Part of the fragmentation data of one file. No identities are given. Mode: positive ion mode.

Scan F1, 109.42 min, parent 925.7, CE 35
423.8; 20 / 489.4; 32
591.5; 32 / 659.0; 29
708.3; 26 / 714.6; 63
715.4; 56 / 740.7; 21
741.3; 27 / 750.7; 21
762.7; 45 / 778.7; 21
780.3; 100 / 781.1; 49
782.1; 46 / 804.1; 20
811.5; 20 / 846.8; 21
848.1; 22 / 855.2; 23
859.2; 29 / 859.9; 28
861.6; 26 / 881.4; 21
900.1; 17 / 907.7; 35
911.9; 57 / 915.7; 36

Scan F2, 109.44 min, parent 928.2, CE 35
379.9; 29 / 658.0; 16
696.7; 21 / 714.8; 37
715.6; 18 / 740.6; 16
741.6; 20 / 758.6; 78
759.7; 35 / 762.4; 67
763.2; 27 / 771.1; 16
771.8; 37 / 780.0; 84
780.7; 43 / 781.3; 60
819.4; 18 / 836.9; 43
838.2; 14 / 845.6; 34
846.7; 27 / 847.8; 15
850.2; 33 / 854.5; 90
855.4; 22 / 859.1; 100
911.6; 47 / 912.4; 24

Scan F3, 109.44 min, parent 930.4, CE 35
423.3; 30 / 524.9; 35
593.1; 35 / 601.8; 31
658.0; 31 / 714.6; 37
741.8; 40 / 748.2; 37
756.5; 34 / 757.8; 28
758.8; 73 / 773.6; 56
780.3; 25 / 793.7; 49
796.6; 34 / 807.3; 47
808.6; 77 / 843.5; 38
850.6; 25 / 861.7; 40
863.8; 47 / 866.0; 100
910.1; 36 / 911.1; 50
912.0; 27 / 915.5; 49
916.4; 42 / 918.4; 61

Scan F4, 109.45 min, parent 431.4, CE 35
208.4; 4 / 210.9; 5
293.2; 3 / 318.9; 10
321.0; 22 / 341.1; 12
342.1; 8 / 343.0; 24
349.1; 4 / 351.6; 4
358.7; 20 / 359.9; 27
360.8; 100 / 367.1; 6
369.8; 4 / 375.4; 12
386.8; 13 / 387.8; 5
390.2; 13 / 403.9; 8
407.6; 9 / 410.6; 5
413.3; 25 / 414.1; 5
415.1; 3 / 422.0; 10
427.6; 6 / 431.7; 6

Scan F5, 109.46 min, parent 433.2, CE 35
253.3; 27 / 276.7; 29
277.7; 27 / 306.1; 31
319.0; 30 / 320.9; 47
322.8; 93 / 341.9; 60
345.2; 36 / 359.2; 27
360.7; 29 / 361.8; 72
362.5; 48 / 371.2; 34
373.4; 32 / 376.3; 37
377.1; 61 / 389.6; 52
390.4; 100 / 406.7; 32
407.9; 40 / 412.7; 49
415.0; 83 / 416.1; 87
418.6; 53 / 423.1; 33
430.8; 44 / 433.1; 45

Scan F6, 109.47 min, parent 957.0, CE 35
632.1; 5 / 685.4; 9
740.9; 5 / 762.7; 5
775.5; 5 / 776.8; 8
780.1; 15 / 800.9; 12
806.6; 12 / 811.7; 7
836.7; 6 / 841.2; 12
843.6; 5 / 844.7; 6
867.3; 14 / 874.2; 5
875.1; 13 / 877.3; 7
880.2; 26 / 886.2; 6
892.2; 9 / 913.4; 7
938.5; 72 / 939.4; 100
942.0; 60 / 942.9; 6
943.7; 30 / 944.5; 6

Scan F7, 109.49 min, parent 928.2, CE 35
380.0; 48 / 590.6; 16
640.4; 26 / 658.4; 38
696.8; 17 / 714.7; 23
715.5; 25 / 740.5; 16
758.6; 100 / 759.6; 36
760.7; 18 / 762.1; 34
762.8; 68 / 771.4; 22
779.9; 62 / 780.6; 66
781.3; 22 / 781.9; 26
819.3; 16 / 837.0; 31
845.7; 31 / 846.7; 22
850.2; 22 / 854.5; 98
855.4; 23 / 859.3; 87
911.7; 57 / 913.2; 45

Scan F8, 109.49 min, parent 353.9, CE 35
159.0; 17 / 171.0; 18
189.1; 18 / 237.9; 11
275.8; 12 / 279.2; 21
279.8; 12 / 282.3; 12
283.2; 31 / 292.2; 12
293.0; 16 / 295.4; 12
300.9; 15 / 309.9; 35
311.2; 18 / 311.9; 43
313.1; 30 / 316.7; 13
325.7; 21 / 328.0; 17
330.0; 38 / 330.8; 39
333.5; 14 / 335.2; 100
336.2; 53 / 344.7; 30
347.8; 14 / 350.7; 15

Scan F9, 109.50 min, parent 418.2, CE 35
223.9; 10 / 279.0; 9
291.1; 16 / 295.1; 8
297.2; 12 / 299.3; 9
339.9; 12 / 342.1; 8
344.1; 10 / 347.2; 10
352.3; 8 / 358.2; 14
359.0; 9 / 366.7; 9
372.1; 11 / 373.3; 13
374.2; 20 / 375.1; 8
376.2; 22 / 377.0; 10
394.7; 14 / 399.4; 20
400.3; 69 / 401.1; 100
405.9; 18 / 406.9; 9
408.9; 11 / 418.5; 11

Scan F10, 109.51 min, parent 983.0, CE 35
662.5; 14 / 673.5; 44
674.9; 16 / 723.6; 25
786.4; 15 / 787.0; 33
794.3; 12 / 819.2; 19
820.1; 14 / 832.2; 17
844.4; 24 / 846.9; 17
850.8; 26 / 859.9; 13
869.6; 13 / 870.7; 15
896.2; 19 / 897.8; 32
912.8; 19 / 915.3; 13
917.8; 16 / 937.5; 13
964.9; 44 / 965.7; 47
966.6; 37 / 968.4; 100
969.7; 35 / 973.7; 39

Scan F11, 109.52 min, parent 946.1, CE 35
474.5; 8 / 581.5; 7
684.3; 10 / 714.5; 9
749.8; 8 / 758.6; 12
762.5; 8 / 764.1; 16
776.8; 6 / 780.2; 34
780.9; 25 / 781.7; 9
788.5; 10 / 832.2; 10
833.1; 5 / 859.4; 7
884.0; 6 / 886.1; 6
925.9; 8 / 927.2; 37
928.0; 94 / 929.0; 48
930.1; 100 / 931.0; 85
931.7; 46 / 932.5; 80
933.3; 22 / 935.8; 11

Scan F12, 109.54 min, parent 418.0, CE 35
119.0; 20 / 120.1; 26
237.0; 21 / 269.8; 20
279.1; 33 / 290.3; 22
291.2; 21 / 295.0; 22
297.1; 23 / 313.3; 26
315.9; 18 / 327.1; 20
330.3; 18 / 341.4; 39
342.3; 22 / 347.1; 36
356.2; 17 / 357.2; 22
359.2; 19 / 361.1; 17
373.6; 23 / 376.0; 18
389.2; 19 / 392.9; 17
399.2; 78 / 400.2; 100
401.3; 64 / 417.7; 43
